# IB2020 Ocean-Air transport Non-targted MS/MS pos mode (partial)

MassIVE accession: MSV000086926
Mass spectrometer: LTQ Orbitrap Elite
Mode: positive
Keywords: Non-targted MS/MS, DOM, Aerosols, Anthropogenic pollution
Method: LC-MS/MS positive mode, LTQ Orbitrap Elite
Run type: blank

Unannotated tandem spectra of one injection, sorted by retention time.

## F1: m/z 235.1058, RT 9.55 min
{235.106, 1.00}, {151.039, 0.47}, {111.053, 0.16}

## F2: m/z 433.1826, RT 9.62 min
{415.274, 1.00}, {375.250, 0.34}, {345.273, 0.25}, {149.987, 0.13}, {371.290, 0.11}, {136.986, 0.11}, {326.863, 0.11}, {88.875, 0.10}, {276.094, 0.10}, {243.788, 0.10}, {290.827, 0.09}, {201.847, 0.09}, {377.334, 0.09}, {127.865, 0.09}, {74.993, 0.09}, {84.920, 0.09}, {82.119, 0.09}, {147.866, 0.09}, {66.939, 0.08}, {85.058, 0.08}, {140.013, 0.08}, {151.113, 0.08}, {90.949, 0.08}

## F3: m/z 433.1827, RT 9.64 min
{415.272, 1.00}, {375.250, 0.22}, {345.276, 0.17}, {293.860, 0.13}, {233.854, 0.11}, {83.001, 0.10}, {84.034, 0.10}, {96.864, 0.09}, {347.692, 0.09}, {180.099, 0.08}, {69.920, 0.08}, {192.858, 0.08}

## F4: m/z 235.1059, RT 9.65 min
{235.106, 1.00}, {151.039, 0.49}, {111.053, 0.16}

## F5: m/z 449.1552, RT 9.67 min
{421.133, 1.00}, {403.123, 0.32}, {449.152, 0.14}, {426.139, 0.13}, {383.097, 0.12}, {444.153, 0.08}, {389.094, 0.07}

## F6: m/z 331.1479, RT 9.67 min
{331.148, 1.00}, {202.142, 0.62}, {164.001, 0.46}, {170.085, 0.46}, {179.053, 0.32}, {186.165, 0.30}, {154.108, 0.23}, {145.990, 0.14}, {234.114, 0.11}, {114.962, 0.03}

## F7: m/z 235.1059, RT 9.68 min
{235.106, 1.00}, {151.039, 0.46}, {111.053, 0.16}

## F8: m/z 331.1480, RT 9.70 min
{331.147, 1.00}, {202.142, 0.57}, {164.001, 0.50}, {170.085, 0.39}, {186.165, 0.36}, {179.053, 0.35}, {154.108, 0.25}, {145.990, 0.22}, {234.114, 0.08}

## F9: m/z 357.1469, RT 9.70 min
{357.147, 1.00}, {327.177, 0.17}, {297.165, 0.02}, {185.153, 0.01}, {97.073, 0.01}, {196.121, 0.01}, {341.999, 0.01}, {283.854, 0.01}, {84.889, 0.01}, {283.825, 0.01}, {310.952, 0.01}

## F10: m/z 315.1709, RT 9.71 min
{315.171, 1.00}, {170.086, 0.58}, {154.108, 0.34}, {114.961, 0.03}, {186.165, 0.03}, {153.103, 0.02}

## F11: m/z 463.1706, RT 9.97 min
{435.149, 1.00}, {440.154, 0.65}, {458.165, 0.59}, {417.138, 0.21}, {397.112, 0.10}, {422.143, 0.10}, {463.172, 0.10}, {349.271, 0.06}, {291.230, 0.04}

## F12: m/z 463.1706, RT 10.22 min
{435.149, 1.00}, {417.139, 0.53}, {397.112, 0.19}, {399.127, 0.10}, {440.154, 0.09}, {458.166, 0.07}, {381.114, 0.05}

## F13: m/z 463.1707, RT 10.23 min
{435.149, 1.00}, {417.139, 0.52}, {397.113, 0.16}, {440.155, 0.12}, {399.128, 0.10}, {458.167, 0.07}, {381.113, 0.07}

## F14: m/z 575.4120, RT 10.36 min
{575.411, 1.00}, {575.292, 0.10}

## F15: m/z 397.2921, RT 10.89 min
{379.313, 1.00}, {119.085, 0.05}, {125.095, 0.05}, {189.111, 0.05}

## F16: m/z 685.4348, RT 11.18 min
{685.434, 1.00}, {670.413, 0.01}

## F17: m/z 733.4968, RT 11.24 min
{69.044, 1.00}, {70.048, 0.10}, {133.085, 0.04}, {527.351, 0.04}, {123.041, 0.04}

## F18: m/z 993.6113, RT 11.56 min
{993.609, 1.00}, {481.276, 0.14}, {535.324, 0.12}, {681.382, 0.10}, {313.238, 0.07}, {735.427, 0.04}, {401.215, 0.03}, {423.198, 0.03}, {201.112, 0.03}, {617.063, 0.03}, {643.073, 0.03}, {874.154, 0.03}, {491.798, 0.02}, {127.118, 0.02}, {231.166, 0.02}, {808.576, 0.02}, {235.035, 0.02}, {189.974, 0.02}, {73.955, 0.02}, {421.880, 0.02}, {296.038, 0.02}, {123.165, 0.02}, {74.905, 0.02}, {75.882, 0.02}, {155.832, 0.02}, {60.903, 0.02}, {78.950, 0.02}

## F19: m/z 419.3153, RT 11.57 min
{149.023, 1.00}, {71.086, 0.38}, {85.101, 0.33}, {419.320, 0.08}, {167.034, 0.05}

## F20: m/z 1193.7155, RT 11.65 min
{1193.709, 1.00}, {535.321, 0.17}, {681.369, 0.15}, {481.274, 0.13}, {735.414, 0.13}, {313.236, 0.10}, {1110.797, 0.07}, {650.096, 0.07}, {348.201, 0.07}, {734.683, 0.07}, {363.093, 0.06}, {136.837, 0.06}, {125.144, 0.06}, {630.088, 0.06}, {277.845, 0.06}, {170.064, 0.06}, {87.985, 0.06}, {183.957, 0.05}, {490.422, 0.05}, {266.904, 0.05}, {716.991, 0.05}, {156.073, 0.05}, {51.053, 0.05}, {62.091, 0.05}, {102.102, 0.05}, {236.044, 0.05}, {115.942, 0.05}

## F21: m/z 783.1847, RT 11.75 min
{783.184, 1.00}, {658.315, 0.01}, {719.620, 0.01}

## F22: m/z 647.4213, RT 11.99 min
{647.419, 1.00}, {535.296, 0.37}, {591.358, 0.33}, {479.233, 0.17}, {423.171, 0.02}, {113.921, 0.02}, {123.857, 0.02}

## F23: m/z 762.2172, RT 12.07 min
{301.058, 1.00}, {299.061, 0.74}, {361.025, 0.67}, {167.055, 0.56}, {300.061, 0.47}, {239.094, 0.40}, {91.057, 0.37}, {302.059, 0.30}, {359.029, 0.30}, {363.023, 0.28}, {241.091, 0.28}, {360.026, 0.26}, {357.066, 0.24}, {362.025, 0.22}, {225.042, 0.22}, {169.051, 0.20}, {417.033, 0.17}, {346.970, 0.16}, {149.044, 0.15}, {168.055, 0.15}, {303.056, 0.14}, {240.095, 0.14}, {419.027, 0.13}, {227.039, 0.11}, {226.042, 0.10}, {114.073, 0.10}, {283.047, 0.10}, {356.070, 0.10}

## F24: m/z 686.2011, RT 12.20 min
{361.025, 1.00}, {359.027, 0.78}, {360.028, 0.47}, {239.094, 0.42}, {91.057, 0.41}, {167.055, 0.33}, {225.042, 0.28}, {357.067, 0.28}, {355.069, 0.27}, {299.061, 0.20}, {356.070, 0.16}, {241.092, 0.15}, {301.058, 0.14}, {240.095, 0.14}, {149.044, 0.11}, {285.009, 0.11}, {431.084, 0.10}, {227.041, 0.09}, {300.061, 0.09}, {420.991, 0.08}, {226.043, 0.08}, {221.083, 0.08}, {223.064, 0.07}, {114.073, 0.07}, {373.082, 0.06}, {429.089, 0.06}, {341.014, 0.06}, {375.078, 0.06}

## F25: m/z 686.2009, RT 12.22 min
{361.025, 1.00}, {359.027, 0.99}, {355.069, 0.58}, {360.027, 0.50}, {239.094, 0.48}, {299.061, 0.48}, {91.057, 0.45}, {167.055, 0.39}, {225.042, 0.36}, {357.066, 0.33}, {223.063, 0.20}, {241.091, 0.20}, {301.058, 0.17}, {285.009, 0.16}, {356.069, 0.16}, {431.084, 0.14}, {240.095, 0.13}, {227.040, 0.11}, {420.992, 0.11}, {303.020, 0.10}, {221.083, 0.10}, {226.042, 0.10}, {149.045, 0.10}, {429.088, 0.09}, {114.073, 0.09}, {168.055, 0.08}, {375.077, 0.08}, {300.062, 0.08}

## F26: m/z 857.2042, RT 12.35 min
{857.203, 1.00}, {188.197, 0.01}, {705.758, 0.01}, {779.253, 0.01}, {661.932, 0.01}, {87.050, 0.01}, {97.099, 0.01}, {100.125, 0.01}, {108.946, 0.01}, {363.957, 0.01}, {672.291, 0.01}, {103.082, 0.01}, {298.295, 0.01}, {54.968, 0.01}, {211.972, 0.01}, {237.002, 0.01}

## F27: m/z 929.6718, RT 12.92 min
{929.667, 1.00}, {197.832, 0.11}, {758.489, 0.09}, {74.015, 0.08}, {516.610, 0.07}, {103.869, 0.07}, {150.816, 0.07}, {849.616, 0.06}, {646.971, 0.06}, {166.949, 0.06}, {328.964, 0.06}, {415.657, 0.06}, {161.843, 0.06}, {246.821, 0.06}, {383.381, 0.06}, {230.055, 0.05}, {55.032, 0.05}, {55.947, 0.05}, {52.039, 0.05}

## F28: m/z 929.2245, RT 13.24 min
{929.222, 1.00}, {240.881, 0.05}, {483.731, 0.04}, {131.891, 0.04}, {320.720, 0.04}, {757.015, 0.04}, {86.066, 0.03}, {532.088, 0.03}, {183.902, 0.03}, {321.922, 0.03}, {146.069, 0.03}, {863.124, 0.03}, {179.104, 0.03}, {607.909, 0.03}, {149.992, 0.03}, {101.113, 0.03}, {186.170, 0.03}, {182.837, 0.03}, {382.399, 0.03}, {107.138, 0.03}

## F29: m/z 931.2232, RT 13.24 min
{931.222, 1.00}, {929.222, 0.05}, {929.672, 0.04}, {916.192, 0.01}, {739.366, 0.01}, {99.913, 0.01}, {696.208, 0.01}, {373.728, 0.01}, {576.721, 0.01}, {162.983, 0.01}, {356.333, 0.01}, {777.009, 0.01}, {569.501, 0.01}, {349.247, 0.01}, {558.249, 0.01}, {398.081, 0.01}, {602.646, 0.01}, {412.944, 0.01}, {324.039, 0.01}, {51.895, 0.01}, {104.069, 0.01}, {99.927, 0.01}

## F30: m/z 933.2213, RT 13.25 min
{933.220, 1.00}, {404.294, 0.03}, {194.078, 0.03}, {512.224, 0.03}, {176.875, 0.02}, {60.021, 0.02}, {224.826, 0.02}, {549.978, 0.02}, {107.083, 0.02}, {238.086, 0.02}, {63.958, 0.02}, {137.879, 0.02}, {366.126, 0.02}, {101.872, 0.02}, {50.980, 0.02}, {66.992, 0.02}, {80.000, 0.02}

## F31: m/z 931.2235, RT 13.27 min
{931.222, 1.00}, {568.460, 0.02}, {168.078, 0.02}, {77.045, 0.02}, {178.983, 0.02}, {109.012, 0.02}, {806.427, 0.02}, {251.761, 0.02}, {915.195, 0.02}, {429.351, 0.02}, {193.089, 0.02}, {144.096, 0.02}, {96.933, 0.02}, {469.371, 0.02}, {58.068, 0.02}

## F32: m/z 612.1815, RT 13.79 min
{357.067, 1.00}, {355.069, 0.57}, {239.095, 0.53}, {91.057, 0.44}, {356.070, 0.39}, {299.061, 0.37}, {301.059, 0.33}, {167.055, 0.28}, {241.092, 0.26}, {285.009, 0.19}, {375.078, 0.18}, {420.993, 0.17}, {240.095, 0.17}, {300.062, 0.15}, {303.019, 0.13}, {287.010, 0.13}, {373.079, 0.11}, {305.018, 0.10}, {221.084, 0.09}, {286.009, 0.09}, {149.045, 0.09}, {268.978, 0.08}, {346.974, 0.07}, {114.073, 0.07}, {417.034, 0.07}, {374.080, 0.07}, {419.994, 0.06}, {418.995, 0.06}

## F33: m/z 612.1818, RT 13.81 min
{357.067, 1.00}, {355.069, 0.57}, {239.095, 0.53}, {91.057, 0.40}, {299.061, 0.38}, {356.070, 0.35}, {301.059, 0.33}, {167.055, 0.28}, {241.092, 0.25}, {285.009, 0.19}, {420.992, 0.19}, {375.077, 0.17}, {300.062, 0.16}, {240.095, 0.15}, {287.009, 0.15}, {373.079, 0.12}, {303.020, 0.11}, {221.084, 0.11}, {305.018, 0.11}, {286.009, 0.10}, {149.044, 0.09}, {346.974, 0.08}, {114.073, 0.08}, {417.034, 0.08}, {374.081, 0.07}, {268.977, 0.07}, {270.975, 0.06}, {418.993, 0.06}

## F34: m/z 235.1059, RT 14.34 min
{235.105, 1.00}, {151.039, 0.50}, {111.053, 0.17}, {131.973, 0.02}, {229.925, 0.02}, {113.964, 0.02}

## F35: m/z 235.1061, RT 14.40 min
{235.106, 1.00}, {151.039, 0.48}, {111.053, 0.16}

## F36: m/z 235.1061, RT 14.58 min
{235.106, 1.00}, {151.039, 0.46}, {111.053, 0.17}

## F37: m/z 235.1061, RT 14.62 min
{235.106, 1.00}, {151.039, 0.48}, {111.053, 0.17}, {131.974, 0.02}

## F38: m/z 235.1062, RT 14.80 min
{235.106, 1.00}, {151.039, 0.45}, {111.053, 0.17}

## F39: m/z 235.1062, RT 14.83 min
{235.106, 1.00}, {151.039, 0.49}, {111.053, 0.17}

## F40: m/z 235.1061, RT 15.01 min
{235.106, 1.00}, {151.039, 0.44}, {111.053, 0.17}

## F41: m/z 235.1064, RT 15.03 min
{235.106, 1.00}, {151.039, 0.46}, {111.053, 0.16}
